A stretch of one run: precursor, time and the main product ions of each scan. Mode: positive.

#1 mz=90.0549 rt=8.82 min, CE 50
| m/z | rel. int. |
|---|---|
| 90.055 | 6 |
| 44.049 | 100 |

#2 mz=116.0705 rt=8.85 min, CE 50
| m/z | rel. int. |
|---|---|
| 116.071 | 22 |
| 70.065 | 100 |

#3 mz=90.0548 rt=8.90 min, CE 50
| m/z | rel. int. |
|---|---|
| 90.055 | 6 |
| 44.049 | 100 |

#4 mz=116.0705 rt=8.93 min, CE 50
| m/z | rel. int. |
|---|---|
| 116.071 | 21 |
| 70.065 | 100 |

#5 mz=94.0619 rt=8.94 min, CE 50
| m/z | rel. int. |
|---|---|
| 94.065 | 4 |
| 59.376 | 3 |
| 57.906 | 4 |
| 51.741 | 3 |
| 49.629 | 4 |
| 47.053 | 100 |
| 44.184 | 4 |

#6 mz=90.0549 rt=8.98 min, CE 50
| m/z | rel. int. |
|---|---|
| 90.055 | 7 |
| 44.049 | 100 |

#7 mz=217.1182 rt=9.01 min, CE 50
| m/z | rel. int. |
|---|---|
| 217.119 | 3 |
| 70.065 | 100 |

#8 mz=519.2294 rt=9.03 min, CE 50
| m/z | rel. int. |
|---|---|
| 519.229 | 53 |
| 338.617 | 52 |
| 332.431 | 48 |
| 270.624 | 49 |
| 236.426 | 60 |
| 228.431 | 79 |
| 228.406 | 100 |
| 215.142 | 53 |
| 86.096 | 95 |

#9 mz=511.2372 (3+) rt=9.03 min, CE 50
| m/z | rel. int. |
|---|---|
| 1110.893 | 6 |
| 700.997 | 6 |
| 511.239 | 100 |
| 493.232 | 7 |
| 449.675 | 6 |
| 382.195 | 41 |
| 364.184 | 6 |
| 336.191 | 18 |
| 283.127 | 14 |
| 264.128 | 7 |
| 253.154 | 6 |
| 228.476 | 10 |
| 228.421 | 41 |
| 228.375 | 9 |
| 202.883 | 6 |
| 187.527 | 6 |
| 187.109 | 11 |
| 174.220 | 6 |
| 170.043 | 6 |
| 155.082 | 15 |

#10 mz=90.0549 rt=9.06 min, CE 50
| m/z | rel. int. |
|---|---|
| 90.055 | 4 |
| 44.049 | 100 |

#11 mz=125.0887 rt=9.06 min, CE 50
| m/z | rel. int. |
|---|---|
| 107.078 | 60 |
| 57.053 | 100 |
| 57.034 | 46 |
| 56.049 | 50 |

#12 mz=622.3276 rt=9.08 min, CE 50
| m/z | rel. int. |
|---|---|
| 610.486 | 12 |
| 294.718 | 11 |
| 228.430 | 100 |
| 228.398 | 47 |
| 130.520 | 10 |
| 82.652 | 13 |
| 70.065 | 17 |

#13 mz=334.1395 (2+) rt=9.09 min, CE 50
| m/z | rel. int. |
|---|---|
| 437.258 | 4 |
| 370.614 | 4 |
| 344.544 | 3 |
| 237.087 | 22 |
| 228.434 | 18 |
| 228.402 | 23 |
| 175.087 | 4 |
| 158.060 | 17 |
| 146.060 | 100 |
| 131.415 | 3 |
| 111.092 | 3 |
| 73.571 | 4 |

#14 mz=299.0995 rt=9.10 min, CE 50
| m/z | rel. int. |
|---|---|
| 228.426 | 100 |
| 228.379 | 39 |
| 155.974 | 31 |
| 140.144 | 79 |
| 121.408 | 24 |
| 85.535 | 24 |
| 84.081 | 34 |

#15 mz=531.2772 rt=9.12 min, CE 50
| m/z | rel. int. |
|---|---|
| 228.417 | 100 |
| 187.110 | 11 |
| 152.284 | 10 |
| 121.574 | 9 |
| 70.065 | 83 |
| 67.323 | 10 |

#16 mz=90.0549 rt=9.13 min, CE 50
| m/z | rel. int. |
|---|---|
| 90.055 | 5 |
| 44.049 | 100 |

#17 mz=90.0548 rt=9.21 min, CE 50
| m/z | rel. int. |
|---|---|
| 90.055 | 5 |
| 44.049 | 100 |

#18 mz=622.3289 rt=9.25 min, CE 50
| m/z | rel. int. |
|---|---|
| 228.430 | 100 |
| 228.401 | 75 |
| 66.845 | 35 |

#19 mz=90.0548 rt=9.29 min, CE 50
| m/z | rel. int. |
|---|---|
| 90.055 | 6 |
| 44.049 | 100 |

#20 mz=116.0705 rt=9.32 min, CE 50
| m/z | rel. int. |
|---|---|
| 116.071 | 23 |
| 70.065 | 100 |

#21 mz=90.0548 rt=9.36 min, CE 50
| m/z | rel. int. |
|---|---|
| 90.055 | 6 |
| 44.049 | 100 |

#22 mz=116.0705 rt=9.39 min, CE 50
| m/z | rel. int. |
|---|---|
| 116.070 | 22 |
| 70.065 | 100 |

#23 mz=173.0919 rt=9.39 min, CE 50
| m/z | rel. int. |
|---|---|
| 173.092 | 4 |
| 70.065 | 100 |

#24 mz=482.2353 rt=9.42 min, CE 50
| m/z | rel. int. |
|---|---|
| 411.498 | 17 |
| 291.727 | 16 |
| 228.417 | 100 |
| 101.538 | 19 |
| 89.500 | 18 |
| 56.198 | 17 |

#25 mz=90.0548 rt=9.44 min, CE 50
| m/z | rel. int. |
|---|---|
| 90.055 | 6 |
| 44.049 | 100 |

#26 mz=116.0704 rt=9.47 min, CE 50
| m/z | rel. int. |
|---|---|
| 116.070 | 23 |
| 70.065 | 100 |

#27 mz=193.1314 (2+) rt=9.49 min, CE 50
| m/z | rel. int. |
|---|---|
| 293.858 | 3 |
| 288.204 | 8 |
| 271.176 | 3 |
| 228.430 | 11 |
| 228.399 | 6 |
| 175.119 | 14 |
| 158.093 | 3 |
| 156.114 | 3 |
| 116.071 | 6 |
| 89.432 | 3 |
| 86.096 | 17 |
| 71.297 | 3 |
| 70.065 | 100 |
| 63.850 | 2 |
| 60.056 | 6 |

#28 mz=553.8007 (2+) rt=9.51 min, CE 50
| m/z | rel. int. |
|---|---|
| 1103.698 | 24 |
| 936.487 | 37 |
| 892.508 | 31 |
| 733.367 | 24 |
| 242.864 | 21 |
| 233.967 | 20 |
| 228.407 | 84 |
| 215.799 | 22 |
| 187.108 | 60 |
| 155.082 | 55 |
| 143.118 | 100 |
| 127.087 | 78 |

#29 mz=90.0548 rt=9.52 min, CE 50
| m/z | rel. int. |
|---|---|
| 90.055 | 4 |
| 44.049 | 100 |

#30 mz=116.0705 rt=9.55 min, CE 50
| m/z | rel. int. |
|---|---|
| 116.071 | 21 |
| 70.065 | 100 |

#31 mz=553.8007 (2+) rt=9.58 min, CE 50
| m/z | rel. int. |
|---|---|
| 951.182 | 16 |
| 936.488 | 59 |
| 835.486 | 36 |
| 821.475 | 19 |
| 499.268 | 17 |
| 445.312 | 16 |
| 244.130 | 21 |
| 228.423 | 79 |
| 187.108 | 63 |
| 155.082 | 62 |
| 143.367 | 14 |
| 143.118 | 100 |
| 127.087 | 64 |
| 115.087 | 26 |

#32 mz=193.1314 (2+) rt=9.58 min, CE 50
| m/z | rel. int. |
|---|---|
| 288.204 | 8 |
| 228.418 | 23 |
| 208.050 | 2 |
| 175.119 | 13 |
| 168.908 | 2 |
| 127.805 | 2 |
| 120.704 | 2 |
| 116.071 | 3 |
| 112.088 | 3 |
| 110.070 | 3 |
| 86.096 | 15 |
| 70.065 | 100 |
| 69.070 | 3 |
| 60.056 | 5 |
| 58.500 | 2 |

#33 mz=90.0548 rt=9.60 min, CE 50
| m/z | rel. int. |
|---|---|
| 90.055 | 5 |
| 44.049 | 100 |

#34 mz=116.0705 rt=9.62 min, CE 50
| m/z | rel. int. |
|---|---|
| 116.071 | 21 |
| 70.065 | 100 |

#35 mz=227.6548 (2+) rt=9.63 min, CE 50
| m/z | rel. int. |
|---|---|
| 244.165 | 6 |
| 211.144 | 2 |
| 183.149 | 7 |
| 147.113 | 5 |
| 130.086 | 5 |
| 129.102 | 5 |
| 86.096 | 6 |
| 84.081 | 16 |
| 71.068 | 6 |
| 70.065 | 100 |

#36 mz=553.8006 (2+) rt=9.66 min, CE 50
| m/z | rel. int. |
|---|---|
| 1101.890 | 25 |
| 936.486 | 72 |
| 845.063 | 22 |
| 835.488 | 45 |
| 481.233 | 23 |
| 228.431 | 98 |
| 228.399 | 49 |
| 187.108 | 75 |
| 182.547 | 22 |
| 155.081 | 60 |
| 145.570 | 23 |
| 143.118 | 100 |
| 127.086 | 64 |
| 115.088 | 25 |

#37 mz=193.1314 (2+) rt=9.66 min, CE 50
| m/z | rel. int. |
|---|---|
| 288.204 | 6 |
| 228.433 | 3 |
| 228.404 | 3 |
| 175.119 | 12 |
| 158.092 | 3 |
| 136.076 | 12 |
| 116.071 | 5 |
| 95.060 | 3 |
| 91.054 | 3 |
| 86.096 | 16 |
| 71.068 | 2 |
| 70.065 | 100 |
| 60.056 | 6 |

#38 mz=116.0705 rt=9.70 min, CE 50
| m/z | rel. int. |
|---|---|
| 116.071 | 21 |
| 70.065 | 100 |

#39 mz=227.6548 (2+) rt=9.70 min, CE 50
| m/z | rel. int. |
|---|---|
| 244.165 | 7 |
| 183.149 | 7 |
| 147.113 | 6 |
| 130.086 | 5 |
| 129.102 | 4 |
| 86.096 | 6 |
| 84.081 | 15 |
| 70.065 | 100 |

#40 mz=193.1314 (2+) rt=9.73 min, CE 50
| m/z | rel. int. |
|---|---|
| 288.203 | 10 |
| 228.429 | 2 |
| 175.119 | 13 |
| 158.092 | 3 |
| 136.076 | 2 |
| 130.098 | 2 |
| 116.071 | 4 |
| 110.071 | 3 |
| 95.060 | 3 |
| 86.096 | 17 |
| 70.065 | 100 |
| 69.070 | 2 |
| 60.056 | 6 |

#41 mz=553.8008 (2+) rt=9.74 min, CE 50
| m/z | rel. int. |
|---|---|
| 937.488 | 23 |
| 936.480 | 54 |
| 835.482 | 33 |
| 495.865 | 19 |
| 228.418 | 98 |
| 187.109 | 56 |
| 155.082 | 35 |
| 143.118 | 100 |
| 127.087 | 73 |
| 115.087 | 23 |

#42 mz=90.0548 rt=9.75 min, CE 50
| m/z | rel. int. |
|---|---|
| 90.055 | 6 |
| 44.049 | 100 |

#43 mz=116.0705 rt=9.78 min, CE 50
| m/z | rel. int. |
|---|---|
| 116.071 | 21 |
| 70.065 | 100 |

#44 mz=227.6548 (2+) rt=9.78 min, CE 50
| m/z | rel. int. |
|---|---|
| 244.166 | 6 |
| 211.144 | 2 |
| 183.149 | 8 |
| 147.113 | 5 |
| 130.086 | 4 |
| 129.102 | 5 |
| 86.096 | 7 |
| 84.081 | 16 |
| 71.068 | 2 |
| 70.065 | 100 |

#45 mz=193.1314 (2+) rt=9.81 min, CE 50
| m/z | rel. int. |
|---|---|
| 288.202 | 11 |
| 271.177 | 2 |
| 175.119 | 13 |
| 158.092 | 3 |
| 116.071 | 4 |
| 86.096 | 15 |
| 70.065 | 100 |
| 60.056 | 5 |

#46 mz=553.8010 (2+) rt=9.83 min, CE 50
| m/z | rel. int. |
|---|---|
| 936.495 | 45 |
| 835.478 | 28 |
| 821.478 | 24 |
| 803.145 | 18 |
| 687.940 | 17 |
| 550.348 | 24 |
| 310.475 | 17 |
| 231.971 | 15 |
| 228.426 | 100 |
| 228.395 | 29 |
| 188.397 | 15 |
| 187.108 | 41 |
| 183.150 | 15 |
| 171.561 | 15 |
| 155.082 | 54 |
| 143.118 | 82 |
| 127.087 | 39 |
| 115.703 | 16 |

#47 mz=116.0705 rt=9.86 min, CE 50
| m/z | rel. int. |
|---|---|
| 116.071 | 24 |
| 70.065 | 100 |

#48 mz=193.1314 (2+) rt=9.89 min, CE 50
| m/z | rel. int. |
|---|---|
| 288.203 | 10 |
| 175.119 | 14 |
| 158.093 | 3 |
| 156.113 | 2 |
| 116.070 | 4 |
| 86.096 | 16 |
| 70.065 | 100 |
| 69.070 | 2 |
| 60.055 | 5 |

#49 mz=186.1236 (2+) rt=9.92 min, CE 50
| m/z | rel. int. |
|---|---|
| 274.188 | 9 |
| 228.437 | 4 |
| 228.405 | 8 |
| 175.119 | 14 |
| 158.093 | 4 |
| 142.098 | 3 |
| 116.070 | 5 |
| 72.081 | 22 |
| 70.065 | 100 |
| 60.056 | 6 |
| 55.054 | 2 |

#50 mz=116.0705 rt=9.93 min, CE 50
| m/z | rel. int. |
|---|---|
| 116.071 | 23 |
| 70.065 | 100 |

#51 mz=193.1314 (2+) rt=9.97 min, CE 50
| m/z | rel. int. |
|---|---|
| 304.145 | 3 |
| 288.202 | 7 |
| 228.431 | 27 |
| 228.399 | 14 |
| 180.180 | 3 |
| 175.119 | 13 |
| 130.098 | 4 |
| 116.070 | 4 |
| 93.753 | 3 |
| 89.496 | 4 |
| 86.096 | 15 |
| 74.767 | 3 |
| 70.065 | 100 |
| 69.070 | 3 |
| 67.311 | 3 |
| 60.056 | 7 |
| 50.904 | 3 |

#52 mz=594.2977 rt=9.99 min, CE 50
| m/z | rel. int. |
|---|---|
| 459.269 | 43 |
| 201.073 | 53 |
| 173.129 | 70 |
| 171.077 | 77 |
| 127.088 | 45 |
| 84.067 | 41 |
| 82.920 | 46 |
| 72.081 | 59 |
| 70.065 | 100 |

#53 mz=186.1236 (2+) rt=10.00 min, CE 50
| m/z | rel. int. |
|---|---|
| 274.188 | 9 |
| 228.430 | 3 |
| 175.119 | 12 |
| 158.092 | 4 |
| 142.098 | 2 |
| 116.071 | 5 |
| 72.081 | 21 |
| 70.065 | 100 |
| 60.056 | 6 |
| 55.054 | 2 |

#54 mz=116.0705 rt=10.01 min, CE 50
| m/z | rel. int. |
|---|---|
| 116.071 | 22 |
| 70.065 | 100 |

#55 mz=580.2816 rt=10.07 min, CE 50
| m/z | rel. int. |
|---|---|
| 228.440 | 90 |
| 228.388 | 93 |
| 228.200 | 32 |
| 159.114 | 94 |
| 72.081 | 100 |
| 65.249 | 26 |
| 63.569 | 36 |

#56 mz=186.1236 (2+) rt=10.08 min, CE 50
| m/z | rel. int. |
|---|---|
| 274.188 | 12 |
| 228.426 | 38 |
| 228.395 | 13 |
| 175.118 | 11 |
| 141.652 | 6 |
| 72.081 | 24 |
| 70.065 | 100 |
| 61.077 | 5 |
| 60.055 | 8 |

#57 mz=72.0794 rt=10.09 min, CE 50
| m/z | rel. int. |
|---|---|
| 72.081 | 99 |
| 57.057 | 13 |
| 55.054 | 100 |

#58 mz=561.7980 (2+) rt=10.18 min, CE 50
| m/z | rel. int. |
|---|---|
| 952.489 | 30 |
| 386.150 | 15 |
| 280.299 | 15 |
| 228.439 | 36 |
| 228.407 | 100 |
| 187.107 | 36 |
| 182.424 | 14 |
| 171.076 | 15 |
| 155.083 | 20 |
| 143.118 | 58 |
| 127.087 | 32 |

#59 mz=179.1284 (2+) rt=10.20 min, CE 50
| m/z | rel. int. |
|---|---|
| 228.434 | 11 |
| 228.402 | 12 |
| 183.149 | 2 |
| 147.113 | 12 |
| 130.086 | 16 |
| 129.102 | 4 |
| 86.096 | 22 |
| 84.081 | 27 |
| 70.065 | 100 |
| 69.070 | 3 |

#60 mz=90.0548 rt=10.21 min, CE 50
| m/z | rel. int. |
|---|---|
| 90.054 | 5 |
| 44.049 | 100 |

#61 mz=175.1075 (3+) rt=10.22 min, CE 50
| m/z | rel. int. |
|---|---|
| 464.719 | 14 |
| 291.326 | 12 |
| 228.404 | 30 |
| 158.081 | 39 |
| 158.064 | 10 |
| 130.086 | 12 |
| 129.102 | 24 |
| 112.075 | 52 |
| 84.081 | 100 |
| 83.900 | 15 |
| 82.363 | 11 |
| 72.081 | 34 |
| 71.956 | 10 |
| 70.065 | 22 |

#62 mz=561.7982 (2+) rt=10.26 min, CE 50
| m/z | rel. int. |
|---|---|
| 952.475 | 12 |
| 851.461 | 16 |
| 837.451 | 11 |
| 565.432 | 12 |
| 228.417 | 100 |
| 187.107 | 12 |
| 181.960 | 9 |
| 173.023 | 9 |
| 155.082 | 17 |
| 143.118 | 42 |
| 127.087 | 23 |

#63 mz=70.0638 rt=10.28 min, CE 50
| m/z | rel. int. |
|---|---|
| 70.065 | 100 |
| 68.050 | 1 |
| 43.054 | 1 |

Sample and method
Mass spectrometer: Thermo Orbitrap Exploris 240
Sample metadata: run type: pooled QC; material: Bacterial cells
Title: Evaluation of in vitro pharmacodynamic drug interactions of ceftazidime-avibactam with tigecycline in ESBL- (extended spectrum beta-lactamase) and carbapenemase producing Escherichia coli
